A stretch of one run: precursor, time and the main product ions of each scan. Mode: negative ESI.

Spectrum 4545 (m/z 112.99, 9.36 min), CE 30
68.9951 [100] 84.9902 [5]

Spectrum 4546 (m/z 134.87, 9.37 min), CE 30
93.1214 [71] 107.0362 [100] 115.0202 [81]

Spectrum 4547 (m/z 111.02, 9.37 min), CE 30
59.0130 [100] 66.9937 [16] 111.0201 [85]

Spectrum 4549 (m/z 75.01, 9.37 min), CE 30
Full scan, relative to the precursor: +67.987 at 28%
60.9819 [1] 62.7992 [1] 72.9923 [3] 73.3927 [1] 75.0082 [100]

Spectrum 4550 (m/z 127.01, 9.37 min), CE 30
82.9889 [100] 98.9838 [5] 114.9522 [3]

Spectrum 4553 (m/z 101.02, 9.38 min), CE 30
59.0132 [53] 73.0287 [100] 80.0788 [53]

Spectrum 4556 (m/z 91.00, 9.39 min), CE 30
53.1726 [100] 74.7010 [90]

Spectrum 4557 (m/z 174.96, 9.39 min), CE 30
118.9660 [10] 146.9613 [100]

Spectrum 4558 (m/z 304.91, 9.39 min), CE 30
146.9612 [49] 174.9559 [100]

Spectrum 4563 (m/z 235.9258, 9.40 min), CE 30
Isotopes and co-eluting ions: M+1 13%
50.5619 [76] 51.4044 [100] 124.8035 [95] 202.0516 [85]

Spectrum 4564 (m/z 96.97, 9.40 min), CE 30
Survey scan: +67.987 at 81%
78.9585 [100] 96.9694 [19]

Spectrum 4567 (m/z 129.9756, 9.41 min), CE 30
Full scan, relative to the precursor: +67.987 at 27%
61.9877 [100] 84.9846 [14] 87.0444 [3] 102.9881 [10]

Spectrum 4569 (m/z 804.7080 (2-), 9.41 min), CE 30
160.0400 [10] 162.0559 [40] 188.0347 [16] 204.0665 [6] 206.0458 [100] 207.0492 [5] 248.0561 [22] 290.0676 [5] 308.0784 [4] 350.0891 [5] 557.1455 [4] 701.1921 [16] 702.1891 [3] 908.2376 [4] 1052.2970 [4] 1341.4088 [3]

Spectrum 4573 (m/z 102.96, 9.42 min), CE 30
59.0128 [88] 61.9876 [31] 74.9611 [100] 98.0909 [23] 102.9568 [27]

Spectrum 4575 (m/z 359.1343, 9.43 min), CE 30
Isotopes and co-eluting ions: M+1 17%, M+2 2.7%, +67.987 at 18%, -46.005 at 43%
149.0603 [100]

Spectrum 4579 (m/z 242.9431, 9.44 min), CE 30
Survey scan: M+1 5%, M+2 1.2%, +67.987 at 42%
146.9613 [86] 174.9561 [100]

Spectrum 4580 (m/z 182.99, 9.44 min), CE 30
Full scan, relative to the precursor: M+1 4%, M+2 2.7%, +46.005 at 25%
68.9951 [28] 112.9857 [100] 113.9891 [4]

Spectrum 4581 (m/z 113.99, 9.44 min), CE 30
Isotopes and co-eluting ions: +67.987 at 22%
68.9950 [100] 84.9904 [5]

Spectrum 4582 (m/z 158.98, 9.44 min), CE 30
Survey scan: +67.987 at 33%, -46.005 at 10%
102.9884 [32] 130.9836 [100] 131.9845 [12]

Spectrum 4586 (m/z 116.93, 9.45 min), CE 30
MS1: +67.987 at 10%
55.9851 [1] 59.0130 [2] 73.0288 [14] 99.9255 [14] 116.9284 [100]

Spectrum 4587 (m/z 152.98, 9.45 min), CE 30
64.9982 [15] 108.9886 [100] 109.0298 [16] 112.9854 [8] 152.9782 [22]

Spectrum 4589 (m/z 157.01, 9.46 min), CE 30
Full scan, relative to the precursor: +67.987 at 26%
89.0240 [100] 96.9693 [7]

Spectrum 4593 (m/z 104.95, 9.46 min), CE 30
64.0488 [88] 82.3521 [100] 92.4990 [89]

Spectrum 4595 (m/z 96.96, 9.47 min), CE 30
78.9585 [100] 96.9598 [37]

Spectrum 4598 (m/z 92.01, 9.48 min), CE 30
62.0463 [22] 64.0891 [20] 65.0137 [100]

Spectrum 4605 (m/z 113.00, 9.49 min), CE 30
68.9951 [100] 84.9901 [5] 112.9995 [3]

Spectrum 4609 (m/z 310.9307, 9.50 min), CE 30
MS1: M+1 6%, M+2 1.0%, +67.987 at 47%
146.9613 [21] 174.9561 [100]

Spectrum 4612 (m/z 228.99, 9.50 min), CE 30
68.9950 [9] 112.9855 [100] 132.9815 [3] 132.9916 [5] 182.9890 [43]

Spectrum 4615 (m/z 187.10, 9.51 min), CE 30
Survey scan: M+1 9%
78.9585 [3] 125.0973 [100] 126.1007 [6] 143.1082 [4] 158.9341 [4] 169.0873 [4] 187.0978 [85]

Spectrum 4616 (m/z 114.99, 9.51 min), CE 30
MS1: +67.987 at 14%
60.9246 [11] 68.9951 [100] 69.9985 [47] 98.0242 [14] 102.9881 [14]

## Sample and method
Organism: Zea mays
Instrument: Thermo Q Exactive Orbitrap
Preparation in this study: Reversed phase LC on ACE Excel 2 C18-PFP column (100 x 2.1 mm, 2 um), Thermo Q Exactive Orbitrap, positive and negative mode.
Sample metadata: treatment: control temperature (normal day / normal night); time: 16 days after pollination; method: negative mode; material: Maize kernel; chromatography: Reversed phase; ACE Excel 2 C18-PFP (100 x 2.1mm, 2um)
Title: 2014 Biotron Experiment Metabolites
Accession: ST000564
